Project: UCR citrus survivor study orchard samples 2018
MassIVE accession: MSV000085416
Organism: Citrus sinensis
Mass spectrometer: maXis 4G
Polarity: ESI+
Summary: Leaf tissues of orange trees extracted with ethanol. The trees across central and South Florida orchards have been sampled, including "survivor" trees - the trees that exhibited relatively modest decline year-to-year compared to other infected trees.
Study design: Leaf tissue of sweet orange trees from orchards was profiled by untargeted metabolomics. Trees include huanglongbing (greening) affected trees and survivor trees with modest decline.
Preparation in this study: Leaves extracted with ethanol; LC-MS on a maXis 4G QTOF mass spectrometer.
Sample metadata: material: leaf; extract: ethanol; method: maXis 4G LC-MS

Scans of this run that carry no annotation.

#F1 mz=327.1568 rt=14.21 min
Peak m/z: 123.041; 191.030; 203.034; 239.065; 241.046; 253.083; 255.067; 259.099; 271.095; 272.105; 285.114; 297.114; 325.162; 327.159
Relative intensity: 0.111; 0.065; 0.070; 0.093; 0.078; 0.062; 0.113; 0.072; 0.259; 0.068; 0.179; 0.181; 0.136; 1.000

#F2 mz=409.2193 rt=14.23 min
Peak m/z: 162.059; 163.070; 167.071; 179.103; 193.083; 221.122; 233.132; 239.115; 253.106; 295.163; 333.198; 407.194; 407.251; 409.219
Relative intensity: 0.130; 0.120; 0.192; 0.255; 0.239; 0.117; 0.162; 0.114; 0.120; 0.128; 0.128; 0.370; 0.402; 1.000

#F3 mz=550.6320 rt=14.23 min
Peak m/z: 123.044; 150.075; 181.084; 211.098; 247.136; 280.166; 307.156; 381.185; 405.394; 473.308; 487.006; 537.298; 548.279; 550.632
Relative intensity: 0.089; 0.061; 0.052; 0.069; 0.064; 0.068; 0.112; 0.053; 0.065; 0.051; 0.049; 0.056; 0.052; 1.000

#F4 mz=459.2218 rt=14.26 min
Peak m/z: 97.067; 123.041; 137.057; 163.079; 164.082; 195.102; 207.116; 271.116; 293.181; 299.112; 371.192; 456.245; 457.215; 457.328
Relative intensity: 0.466; 1.000; 0.920; 0.477; 0.784; 0.920; 0.557; 0.659; 0.511; 0.477; 0.455; 0.625; 0.500; 0.694

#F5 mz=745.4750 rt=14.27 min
Peak m/z: 124.937; 148.999; 279.118; 293.143; 301.209; 335.185; 363.165; 443.233; 531.492; 671.299; 695.591; 743.364; 743.470; 745.472
Relative intensity: 0.132; 0.200; 0.142; 0.168; 0.200; 0.177; 0.142; 0.213; 0.155; 0.135; 0.139; 0.387; 0.406; 1.000

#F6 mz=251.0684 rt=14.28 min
Peak m/z: 80.950; 123.041; 133.976; 135.974; 184.911; 193.085; 195.095; 208.954; 221.117; 229.972; 233.110; 251.070
Relative intensity: 0.162; 0.127; 0.178; 0.143; 0.100; 0.737; 0.162; 0.116; 0.208; 0.069; 0.166; 1.000

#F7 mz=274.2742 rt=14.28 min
Peak m/z: 107.968; 133.937; 146.096; 173.078; 202.088; 202.121; 217.117; 219.093; 231.057; 256.148; 256.265; 257.138; 272.098; 274.278
Relative intensity: 0.047; 0.067; 0.058; 0.060; 0.141; 0.063; 0.068; 0.058; 0.052; 0.040; 0.045; 0.043; 0.045; 1.000

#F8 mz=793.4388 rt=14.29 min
Peak m/z: 137.062; 157.058; 193.082; 344.189; 458.210; 459.228; 462.154; 475.163; 477.170; 519.188; 551.205; 789.558; 790.555; 793.439
Relative intensity: 0.153; 0.100; 0.100; 0.095; 0.102; 0.097; 0.093; 0.116; 0.087; 0.148; 0.129; 0.108; 0.097; 1.000

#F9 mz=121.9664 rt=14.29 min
Peak m/z: 77.613; 103.956; 109.518; 111.346; 121.965
Relative intensity: 0.095; 0.429; 0.191; 0.102; 1.000

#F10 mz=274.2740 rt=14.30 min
Peak m/z: 102.094; 106.086; 146.058; 157.085; 172.074; 202.090; 203.081; 206.084; 209.094; 211.095; 256.135; 256.264; 257.141; 274.276
Relative intensity: 0.048; 0.096; 0.036; 0.050; 0.049; 0.167; 0.039; 0.040; 0.061; 0.038; 0.068; 0.058; 0.072; 1.000

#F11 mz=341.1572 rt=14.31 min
Peak m/z: 107.048; 137.055; 179.065; 193.085; 207.096; 209.081; 213.108; 225.068; 237.104; 300.117; 307.146; 339.139; 339.175; 341.162
Relative intensity: 0.139; 0.203; 0.127; 0.127; 0.131; 0.135; 0.151; 0.124; 0.143; 0.127; 0.159; 0.187; 0.486; 1.000

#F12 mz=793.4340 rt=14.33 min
Peak m/z: 122.072; 211.091; 226.253; 283.119; 489.251; 491.198; 551.213; 552.225; 565.214; 780.573; 790.813; 791.532; 791.833; 793.435
Relative intensity: 0.142; 0.149; 0.145; 0.298; 0.195; 0.206; 0.362; 0.252; 0.160; 0.145; 0.152; 0.284; 0.170; 1.000

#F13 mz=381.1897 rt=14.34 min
Peak m/z: 137.056; 165.084; 179.106; 183.062; 237.110; 253.104; 257.089; 307.151; 313.141; 314.157; 320.158; 379.173; 379.218; 381.187
Relative intensity: 0.189; 0.167; 0.179; 0.202; 0.174; 0.289; 0.204; 0.169; 0.781; 0.206; 0.154; 0.256; 0.189; 1.000

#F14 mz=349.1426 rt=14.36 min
Peak m/z: 123.041; 181.084; 185.221; 211.095; 237.105; 289.140; 291.127; 291.162; 293.146; 308.961; 347.156; 347.221; 347.250; 349.141
Relative intensity: 0.034; 0.041; 0.025; 0.032; 0.025; 0.042; 0.063; 0.067; 0.029; 0.028; 0.080; 0.060; 0.055; 1.000

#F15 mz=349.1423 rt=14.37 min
Peak m/z: 125.045; 177.093; 179.072; 180.144; 185.115; 222.126; 237.121; 291.158; 293.140; 313.852; 347.134; 347.179; 347.256; 349.141
Relative intensity: 0.026; 0.036; 0.035; 0.042; 0.026; 0.025; 0.032; 0.034; 0.060; 0.028; 0.040; 0.066; 0.064; 1.000

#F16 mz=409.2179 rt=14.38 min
Peak m/z: 123.041; 138.061; 167.071; 179.105; 181.083; 223.096; 251.149; 281.132; 351.165; 407.157; 407.203; 407.238; 407.283; 409.220
Relative intensity: 0.174; 0.108; 0.110; 0.146; 0.244; 0.183; 0.104; 0.163; 0.110; 0.185; 0.354; 0.123; 0.104; 1.000

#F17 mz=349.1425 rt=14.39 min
Peak m/z: 123.078; 163.991; 189.048; 192.847; 193.072; 195.058; 233.120; 237.076; 284.909; 291.156; 322.111; 347.191; 347.252; 349.144
Relative intensity: 0.082; 0.069; 0.056; 0.065; 0.058; 0.056; 0.093; 0.065; 0.062; 0.080; 0.065; 0.060; 0.145; 1.000

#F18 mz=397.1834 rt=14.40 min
Peak m/z: 90.977; 113.068; 167.072; 209.079; 211.095; 223.094; 237.106; 267.117; 307.164; 323.143; 379.313; 395.165; 395.213; 397.179
Relative intensity: 0.336; 0.175; 0.257; 0.411; 0.182; 0.250; 0.436; 0.207; 0.189; 0.193; 0.204; 0.782; 0.386; 1.000

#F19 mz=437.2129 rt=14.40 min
Peak m/z: 80.948; 123.041; 193.088; 207.137; 223.101; 251.089; 275.209; 333.280; 367.235; 369.172; 377.197; 392.959; 435.202; 435.280
Relative intensity: 0.413; 0.750; 0.544; 0.761; 0.772; 0.468; 0.479; 0.413; 0.457; 0.479; 0.435; 0.435; 0.913; 1.000

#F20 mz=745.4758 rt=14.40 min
Peak m/z: 123.040; 170.982; 337.173; 341.195; 353.207; 416.220; 443.217; 443.260; 466.245; 489.207; 599.514; 742.559; 743.450; 745.475
Relative intensity: 0.148; 0.061; 0.068; 0.090; 0.065; 0.066; 0.062; 0.090; 0.063; 0.085; 0.082; 0.066; 0.169; 1.000

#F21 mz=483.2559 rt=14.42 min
Peak m/z: 123.039; 137.058; 139.072; 177.083; 179.065; 215.174; 236.134; 237.108; 255.120; 351.176; 353.190; 441.320; 481.242; 483.249
Relative intensity: 0.241; 0.182; 0.193; 0.197; 0.182; 0.175; 0.168; 0.358; 0.164; 0.201; 0.168; 0.197; 1.000; 0.755

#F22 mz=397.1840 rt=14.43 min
Peak m/z: 90.976; 123.042; 128.063; 181.083; 221.111; 265.105; 267.120; 307.155; 319.154; 325.133; 335.188; 395.150; 395.198; 397.183
Relative intensity: 0.251; 0.321; 0.173; 0.346; 0.226; 0.214; 0.243; 0.268; 0.181; 0.189; 0.263; 0.202; 0.502; 1.000

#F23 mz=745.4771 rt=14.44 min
Peak m/z: 123.040; 170.978; 238.116; 267.844; 293.134; 301.217; 322.370; 381.189; 467.258; 489.231; 741.685; 743.412; 743.466; 745.482
Relative intensity: 0.120; 0.148; 0.094; 0.090; 0.111; 0.107; 0.101; 0.096; 0.109; 0.135; 0.128; 0.124; 0.167; 1.000

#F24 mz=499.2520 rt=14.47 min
Peak m/z: 101.070; 123.041; 123.083; 226.946; 235.133; 269.135; 295.117; 297.127; 398.999; 496.283; 496.330; 497.239; 497.267; 499.252
Relative intensity: 0.122; 0.340; 0.182; 0.174; 0.401; 0.210; 0.191; 0.152; 0.133; 0.224; 0.155; 0.616; 0.550; 1.000

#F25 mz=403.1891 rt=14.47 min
Peak m/z: 123.042; 136.973; 137.059; 158.988; 166.059; 184.886; 207.143; 234.089; 271.114; 335.133; 337.121; 349.267; 401.189; 403.186
Relative intensity: 0.186; 0.099; 0.101; 0.113; 0.096; 0.217; 0.099; 0.174; 0.156; 0.284; 0.122; 0.104; 0.464; 1.000

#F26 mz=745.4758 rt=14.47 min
Peak m/z: 80.949; 164.042; 245.082; 253.114; 301.209; 439.240; 464.237; 467.256; 489.236; 741.604; 743.382; 743.455; 743.628; 745.477
Relative intensity: 0.080; 0.093; 0.069; 0.104; 0.095; 0.093; 0.069; 0.243; 0.117; 0.086; 0.089; 0.069; 0.124; 1.000

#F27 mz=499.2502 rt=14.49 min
Peak m/z: 90.977; 123.043; 165.051; 179.069; 181.085; 226.955; 256.261; 267.118; 365.186; 369.268; 496.215; 497.205; 497.231; 497.274
Relative intensity: 0.265; 1.000; 0.309; 0.269; 0.354; 0.637; 0.251; 0.296; 0.260; 0.224; 0.233; 0.278; 0.381; 0.735

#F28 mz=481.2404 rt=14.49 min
Peak m/z: 121.102; 123.040; 137.059; 181.085; 193.085; 216.922; 221.115; 251.070; 281.112; 419.165; 452.829; 479.228; 479.252; 481.243
Relative intensity: 0.170; 0.262; 0.236; 0.159; 0.207; 0.336; 0.181; 0.214; 0.170; 0.184; 0.181; 0.173; 0.162; 1.000

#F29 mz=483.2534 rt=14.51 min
Peak m/z: 139.068; 179.102; 181.083; 193.084; 197.082; 209.080; 253.102; 282.116; 351.959; 451.818; 481.241; 481.271; 481.389; 483.250
Relative intensity: 0.172; 0.280; 0.422; 0.207; 0.172; 0.293; 0.233; 0.220; 0.177; 0.198; 1.000; 0.724; 0.216; 0.672

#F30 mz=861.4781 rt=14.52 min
Peak m/z: 231.065; 249.002; 270.985; 288.997; 323.195; 329.028; 583.246; 584.256; 605.244; 606.253; 745.478; 857.450; 857.635; 861.477
Relative intensity: 0.030; 0.041; 0.049; 0.049; 0.033; 0.166; 0.051; 0.057; 0.149; 0.040; 0.048; 0.040; 0.034; 1.000
